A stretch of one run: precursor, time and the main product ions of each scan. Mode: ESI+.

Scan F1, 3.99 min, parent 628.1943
207.0307:4 223.0614:20 266.9976:16 281.0516:15 297.0800:5 341.0213:14 355.0683:71 371.0991:100 429.0948:9 445.1210:27 593.1599:8 611.1657:5 611.2990:6 628.1970:81

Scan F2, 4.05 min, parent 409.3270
113.1318:1 149.0222:32 150.0249:17 167.0326:6 168.0355:3 279.1594:2 280.1628:3 391.2836:2 392.2878:30 409.3269:100

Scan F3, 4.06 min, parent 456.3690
127.0731:4 315.3037:17 317.3163:5 333.3165:36 351.3242:44 361.3093:11 377.3416:6 379.3216:9 395.3573:6 397.3263:4 407.3554:4 414.2671:4 415.2719:16 421.3298:9 439.3409:100

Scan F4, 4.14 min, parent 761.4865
179.1043:3 184.0722:3 219.1731:64 688.3950:3 744.4587:9 761.4861:100

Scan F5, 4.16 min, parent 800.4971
59.0634:3 149.0222:5 150.0257:2 167.0312:2 261.1472:2 391.2815:16 392.2862:25 393.2928:14 409.3295:2 410.3227:2 413.2621:2 414.2745:1 685.6070:1 782.5428:1 800.4988:100

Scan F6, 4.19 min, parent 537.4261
59.0625:13 281.0385:1 282.0467:2 385.2849:1 416.0372:1 419.3574:1 504.0956:1 519.4983:1 537.4257:100

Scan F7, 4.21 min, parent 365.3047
59.0678:1 95.0878:2 149.0188:2 163.1491:2 205.0794:2 222.9661:1 320.2793:6 320.3019:14 323.1924:6 347.2167:3 365.3036:100

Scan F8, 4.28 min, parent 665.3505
119.0840:10 133.0636:9 195.1142:1 235.1448:3 237.1626:19 243.1051:1 251.1441:1 261.1171:1 279.1212:5 307.1151:1 395.1852:1 397.1914:1 411.1768:11 413.1856:1 413.2015:2 429.1936:5 441.1823:2 531.2728:2 545.2524:3 550.4962:2 605.2276:1 620.2872:1 665.3481:100

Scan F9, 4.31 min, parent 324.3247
149.0223:39 205.0853:16 279.1588:34 324.3254:100

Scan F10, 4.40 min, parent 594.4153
119.0847:27 443.3134:5 577.3912:99 594.4177:100

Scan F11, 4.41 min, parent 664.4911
88.1120:10 279.1522:2 523.4286:2 549.4462:1 549.4934:33 549.5326:6 561.2771:1 582.3432:6 606.4301:4 606.4578:11 606.4830:2 611.4095:2 629.5260:9 647.3582:2 647.4249:5 664.4954:100

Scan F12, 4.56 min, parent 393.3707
67.0549:4 71.0855:5 109.1008:20 149.0218:100 150.0257:91 151.0273:63 167.0320:13 168.0360:16 169.0370:9 263.1501:6 280.1653:9 281.1610:8 393.3698:43

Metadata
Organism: Mus musculus
Strain: C57BL/6
Material: sciatic nerve
Time: 24 weeks of age
Treatment: high-fat diet
Project: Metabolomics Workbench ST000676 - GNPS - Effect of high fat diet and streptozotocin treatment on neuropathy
